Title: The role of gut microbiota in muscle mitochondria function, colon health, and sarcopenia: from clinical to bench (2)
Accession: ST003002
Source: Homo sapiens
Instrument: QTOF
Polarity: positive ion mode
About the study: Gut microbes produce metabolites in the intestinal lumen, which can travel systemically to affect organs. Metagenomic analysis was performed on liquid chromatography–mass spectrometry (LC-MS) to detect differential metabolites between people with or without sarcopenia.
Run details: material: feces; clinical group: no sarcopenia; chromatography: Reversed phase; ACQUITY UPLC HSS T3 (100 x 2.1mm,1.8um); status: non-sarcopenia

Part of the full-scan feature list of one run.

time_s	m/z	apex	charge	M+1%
288	196.097	9.7e2	-	-
288	303.171	5.2e2	-	-
289	352.248	5.8e2	-	-
291	374.290	2.8e2	-	-
291	102.969	2.7e2	-	-
291	212.128	7.8e2	-	-
291	211.169	3.5e2	-	-
291	94.041	3.0e2	-	-
292	369.224	2.9e2	-	-
292	397.306	2.5e2	-	-
292	114.948	3.7e2	-	-
292	209.154	3.0e2	-	-
293	199.133	2.8e2	-	-
293	327.215	3.6e2	-	-
293	99.980	3.3e2	-	-
294	232.095	4.5e2	-	-
294	261.101	2.8e2	-	-
295	373.173	8.8e2	-	-
295	319.163	4.8e2	-	-
296	387.189	1.1e3	-	-
296	612.345	3.9e2	-	-
296	209.105	3.1e2	-	-
296	355.163	4.4e2	-	-
297	104.993	3.5e2	-	-
297	647.339	4.4e2	-	-
297	157.974	4.0e2	-	-
298	357.178	1.3e3	-	-
298	338.967	2.8e2	-	-
298	611.342	1.0e3	-	-
299	94.041	4.1e2	-	-
299	340.175	7.3e2	-	-
300	334.237	7.2e2	-	-
300	277.140	3.4e2	-	-
300	306.242	3.3e2	-	-
301	432.274	1.1e3	1	24
302	350.268	3.9e2	-	-
302	255.159	3.8e2	-	-
302	291.196	3.3e2	-	-
303	113.060	4.7e2	-	-
304	213.149	5.0e2	-	-
304	267.120	4.2e2	-	-
304	623.342	3.6e2	-	-
304	141.091	2.3e2	-	-
304	239.065	6.4e2	-	-
304	265.141	5.3e2	-	-
304	333.181	4.3e2	-	-
304	211.133	4.0e2	-	-
304	618.332	3.5e2	-	-
304	223.132	3.2e2	-	-
305	163.133	1.1e3	-	-
305	195.138	8.8e2	-	-
305	434.289	8.7e2	-	-
305	253.142	4.9e2	-	-
305	293.069	4.9e2	-	-
305	210.112	3.9e2	-	-
305	381.188	3.4e2	-	-
305	251.125	3.2e2	-	-
305	529.890	2.8e2	-	-
305	339.177	2.6e2	-	-
305	315.052	2.5e2	-	-
305	367.209	1.1e3	-	-
305	309.206	8.9e2	-	-
305	621.326	7.0e2	-	-
305	347.183	5.2e2	-	-
305	295.152	4.8e2	-	-
305	565.337	3.3e2	-	-
305	95.049	3.1e2	-	-
305	337.162	2.9e2	-	-
305	269.174	2.9e2	-	-
306	225.148	6.5e2	-	-
306	381.311	6.4e2	-	-
306	251.163	5.9e2	-	-
306	307.189	5.6e2	-	-
306	235.131	5.4e2	-	-
306	426.274	4.3e2	-	-
306	193.122	3.5e2	-	-
307	196.097	5.2e2	-	-
307	181.123	4.7e2	-	-
307	432.347	3.4e2	-	-
307	306.242	3.0e2	-	-
307	547.327	6.7e2	-	-
307	375.189	5.5e2	-	-
307	309.168	3.6e2	-	-
307	157.974	2.7e2	-	-
308	494.290	6.3e2	-	-
309	98.070	7.9e2	-	-
309	345.051	5.8e2	-	-
309	349.175	5.1e2	-	-
309	635.164	3.8e2	-	-
309	436.304	3.6e2	-	-
309	242.129	3.6e2	-	-
309	146.071	3.6e2	-	-
309	259.097	7.3e2	-	-
309	114.065	6.6e2	-	-
311	99.980	3.8e2	-	-
311	267.158	5.2e2	-	-
311	710.389	4.3e2	-	-
311	262.982	3.6e2	-	-
312	345.096	6.9e2	-	-
312	181.123	3.1e2	-	-
313	353.154	6.3e2	-	-
313	186.118	4.4e2	-	-
313	399.271	4.3e2	-	-
313	321.168	4.0e2	-	-
313	351.215	3.8e2	-	-
313	348.252	3.8e2	-	-
313	187.065	3.6e2	-	-
313	338.967	3.5e2	-	-
313	82.998	3.5e2	-	-
313	383.204	3.1e2	-	-
313	107.967	2.9e2	-	-
313	104.993	4.0e2	-	-
314	283.190	3.4e2	-	-
314	211.133	3.4e2	-	-
315	350.269	1.2e3	-	-
315	561.174	7.7e2	-	-
315	356.278	3.2e2	-	-
315	363.178	3.3e2	-	-
315	277.141	2.7e2	-	-
316	339.179	2.9e2	-	-
316	124.076	3.9e2	-	-
317	446.289	8.4e2	-	-
317	315.168	4.3e2	-	-
317	309.087	5.7e2	-	-
318	200.165	6.0e2	-	-
318	293.185	3.9e2	-	-
319	211.169	4.4e2	-	-
319	85.065	3.9e2	-	-
319	320.258	3.0e2	-	-
319	95.086	4.6e2	-	-
319	254.190	4.0e2	-	-
319	309.167	3.0e2	-	-
320	357.178	6.0e2	-	-
320	222.147	3.1e2	-	-
320	271.025	7.4e2	-	-
320	230.049	4.9e2	-	-
320	347.011	4.1e2	-	-
321	249.043	5.7e2	-	-
321	348.253	3.4e2	-	-
321	211.013	3.0e2	-	-
321	448.305	1.2e3	1	30
322	607.301	1.2e3	1	36
322	587.294	4.0e2	-	-
323	634.319	4.1e2	-	-
323	375.107	1.0e3	-	-
323	358.294	3.0e2	-	-
324	193.121	3.7e2	-	-
324	350.269	9.2e2	-	-
324	298.141	7.7e2	-	-
324	216.195	6.1e2	-	-
324	296.126	6.1e2	-	-
324	99.980	3.6e2	-	-
325	130.159	5.0e2	-	-
326	552.359	6.3e2	-	-
326	337.248	3.6e2	-	-
327	157.974	3.0e2	-	-
327	263.163	2.5e2	-	-
327	383.203	3.0e2	-	-
328	253.142	3.7e2	-	-
329	334.295	9.1e2	-	-
329	265.141	3.4e2	-	-
329	211.169	3.0e2	-	-
329	307.189	6.9e2	-	-
329	255.158	3.4e2	-	-
330	365.194	6.7e2	-	-
330	237.148	5.6e2	-	-
330	309.167	3.4e2	-	-
330	327.215	2.7e2	-	-
330	363.178	2.5e2	-	-
331	369.224	4.8e2	-	-
331	321.168	3.5e2	-	-
331	274.145	3.3e2	-	-
332	187.064	4.1e2	-	-
332	339.177	3.0e2	-	-
332	99.980	2.4e2	-	-
333	293.211	5.0e2	-	-
333	395.290	3.7e2	-	-
333	95.049	2.8e2	-	-
333	378.258	5.1e2	-	-
334	416.352	3.5e2	-	-
334	82.998	3.4e2	-	-
334	377.279	3.3e2	-	-
335	247.169	2.8e2	-	-
335	251.125	1.3e3	-	-
335	288.160	3.8e2	-	-
335	193.122	3.2e2	-	-
336	267.195	6.8e2	-	-
336	241.104	5.1e2	-	-
336	263.163	2.4e2	-	-
337	127.075	3.5e2	-	-
337	211.169	3.5e2	-	-
338	239.164	5.5e2	-	-
338	311.221	5.2e2	-	-
338	111.000	4.6e2	-	-
339	130.024	1.1e3	-	-
339	347.242	6.1e2	-	-
339	93.058	3.9e2	-	-
339	350.269	5.0e2	-	-
339	241.179	3.1e2	-	-
340	396.326	4.9e2	-	-
341	279.157	4.7e2	-	-
341	157.974	3.1e2	-	-
342	107.967	2.6e2	-	-
343	360.238	5.4e2	-	-
344	383.327	5.4e2	-	-
344	283.190	5.0e2	-	-
344	127.075	3.1e2	-	-
345	204.098	9.2e2	-	-
346	365.171	4.0e2	-	-
346	321.168	2.9e2	-	-
346	113.060	2.5e2	-	-
346	335.159	2.4e2	-	-
346	95.086	5.0e2	-	-
347	361.285	3.5e2	-	-
347	474.321	3.1e2	-	-
347	207.159	3.0e2	-	-
348	342.227	5.7e2	-	-
348	247.169	3.8e2	-	-
348	227.164	9.0e2	-	-
348	300.217	4.5e2	-	-
349	341.193	3.6e2	-	-
349	395.146	3.2e2	-	-
349	291.195	2.5e2	-	-
349	545.179	2.5e2	-	-
349	348.289	4.6e2	-	-
350	281.174	4.6e2	-	-
350	225.185	4.1e2	-	-
350	478.352	3.3e2	-	-
350	209.154	7.7e2	-	-
350	362.268	4.5e2	-	-
351	299.127	3.0e2	-	-
351	95.049	2.8e2	-	-
351	311.221	2.8e2	-	-
351	190.125	2.7e2	-	-
352	249.146	6.5e2	-	-
352	353.230	4.5e2	-	-
352	113.060	2.8e2	-	-
352	529.889	3.2e2	-	-
352	339.178	2.5e2	-	-
352	295.152	2.4e2	-	-
353	265.179	1.0e3	-	-
353	249.187	3.5e2	-	-
353	305.172	7.6e2	-	-
354	279.232	5.2e2	-	-
354	186.119	3.9e2	-	-
354	187.065	3.5e2	-	-
355	265.141	2.6e2	-	-
356	213.147	5.8e2	-	-
356	241.180	5.2e2	-	-
357	259.145	1.1e3	-	-
357	81.070	5.1e2	-	-
357	611.341	2.9e2	-	-
358	325.199	8.3e2	-	-
358	321.167	2.9e2	-	-
359	223.170	5.4e2	-	-
359	127.075	3.3e2	-	-
360	214.181	4.3e2	-	-
360	235.132	3.3e2	-	-
360	293.173	2.6e2	-	-
361	417.355	7.2e2	-	-
361	378.248	3.5e2	-	-
361	318.227	5.6e2	-	-
361	263.162	5.0e2	-	-
361	253.179	3.3e2	-	-
362	157.974	3.0e2	-	-
363	397.227	6.9e2	-	-
363	297.242	3.6e2	-	-
363	363.191	8.4e2	-	-
364	297.158	9.2e2	-	-
364	277.154	7.5e2	-	-
364	383.204	2.9e2	-	-
364	311.221	2.8e2	-	-
365	943.477	1.3e3	-	-
365	427.266	5.3e2	-	-
365	359.112	3.8e2	-	-
365	187.064	3.0e2	-	-
365	483.236	7.1e2	-	-
365	333.203	4.2e2	-	-
365	381.310	3.7e2	-	-
367	876.595	9.4e2	-	-
367	247.170	3.8e2	-	-
369	363.191	1.1e3	-	-
369	338.967	5.1e2	-	-
369	376.283	3.0e2	-	-
370	298.144	9.2e2	-	-
371	355.246	6.6e2	-	-
372	260.165	8.0e2	-	-
372	298.274	6.3e2	-	-
373	222.170	1.1e3	-	-
373	145.123	4.8e2	-	-
373	385.114	4.5e2	-	-
373	306.086	3.9e2	-	-
375	206.147	1.2e3	-	-
375	324.156	7.1e2	-	-
375	361.175	6.7e2	-	-
375	376.284	3.5e2	-	-
375	367.208	3.3e2	-	-
375	360.236	2.7e2	-	-
376	323.183	1.0e3	-	-
376	347.182	3.0e2	-	-
381	247.171	3.6e2	-	-
381	81.070	3.3e2	-	-
381	256.263	6.0e2	-	-
381	277.181	3.4e2	-	-
382	460.378	4.3e2	-	-
383	107.967	3.4e2	-	-
383	396.289	3.0e2	-	-
384	227.164	2.7e2	-	-
385	157.975	2.7e2	-	-
385	209.154	3.1e2	-	-
385	235.170	2.9e2	-	-
386	107.070	3.8e2	-	-
386	99.980	3.2e2	-	-
387	318.227	3.1e2	-	-
387	281.174	2.7e2	-	-
387	181.123	2.7e2	-	-
387	342.227	2.5e2	-	-
388	290.269	6.1e2	-	-
388	241.179	5.4e2	-	-
388	367.208	3.6e2	-	-
388	245.157	3.4e2	-	-
389	229.139	3.7e2	-	-
390	293.173	2.5e2	-	-
391	360.238	3.5e2	-	-
391	328.321	3.5e2	-	-
392	263.162	8.0e2	-	-
392	302.215	7.0e2	-	-
392	281.173	3.4e2	-	-
394	130.159	4.7e2	-	-
394	283.190	2.9e2	-	-
395	420.228	4.1e2	-	-
395	207.159	2.5e2	-	-
396	347.182	2.7e2	-	-
397	211.169	6.8e2	-	-
398	353.229	1.1e3	-	-
398	193.159	8.2e2	-	-
398	175.148	6.8e2	-	-
399	95.086	8.5e2	-	-
399	313.237	4.6e2	-	-
399	109.101	4.0e2	-	-
399	267.195	3.2e2	-	-
399	279.093	4.6e2	-	-
400	81.070	5.4e2	-	-
401	456.367	7.0e2	-	-
401	158.154	6.8e2	-	-
401	595.348	4.5e2	-	-
401	403.320	3.2e2	-	-
403	364.269	3.3e2	-	-
404	347.183	3.6e2	-	-
405	221.152	2.6e2	-	-
406	279.157	2.9e2	-	-
406	337.236	2.7e2	-	-
406	360.237	2.6e2	-	-
406	328.248	8.4e2	-	-
407	240.987	2.6e2	-	-
407	316.285	6.0e2	-	-
408	94.041	4.4e2	-	-
408	237.184	2.7e2	-	-
409	458.362	4.7e2	-	-
409	107.967	4.2e2	-	-
410	349.198	6.2e2	-	-
410	595.346	2.8e2	-	-
411	295.226	1.3e3	-	-
411	338.967	5.2e2	-	-
412	333.203	1.2e3	-	-
412	277.216	5.0e2	-	-
412	347.183	2.9e2	-	-
412	313.237	2.7e2	-	-
413	109.065	5.1e2	-	-
413	97.065	4.7e2	-	-
413	225.148	3.4e2	-	-
414	251.163	3.5e2	-	-
415	335.183	3.4e2	-	-
415	240.987	3.1e2	-	-
416	428.276	4.8e2	-	-
416	277.178	5.3e2	-	-
417	107.070	3.7e2	-	-
418	283.190	3.5e2	-	-
419	347.182	3.4e2	-	-
420	413.266	3.8e2	-	-
420	473.286	7.1e2	-	-
421	499.339	7.5e2	-	-
421	289.190	5.0e2	-	-
421	367.207	3.0e2	-	-
424	255.195	4.4e2	-	-
424	281.247	3.7e2	-	-
424	365.194	2.4e2	-	-
425	655.274	9.7e2	1	43
425	280.263	6.5e2	-	-
426	189.091	1.0e3	-	-
426	237.184	2.9e2	-	-
426	369.224	4.7e2	-	-
426	347.183	2.8e2	-	-
427	286.237	3.4e2	-	-
427	367.189	6.0e2	-	-
428	142.976	6.5e2	-	-
428	595.347	6.8e2	-	-
428	470.384	4.5e2	-	-
428	529.889	4.4e2	-	-
429	330.205	4.2e2	-	-
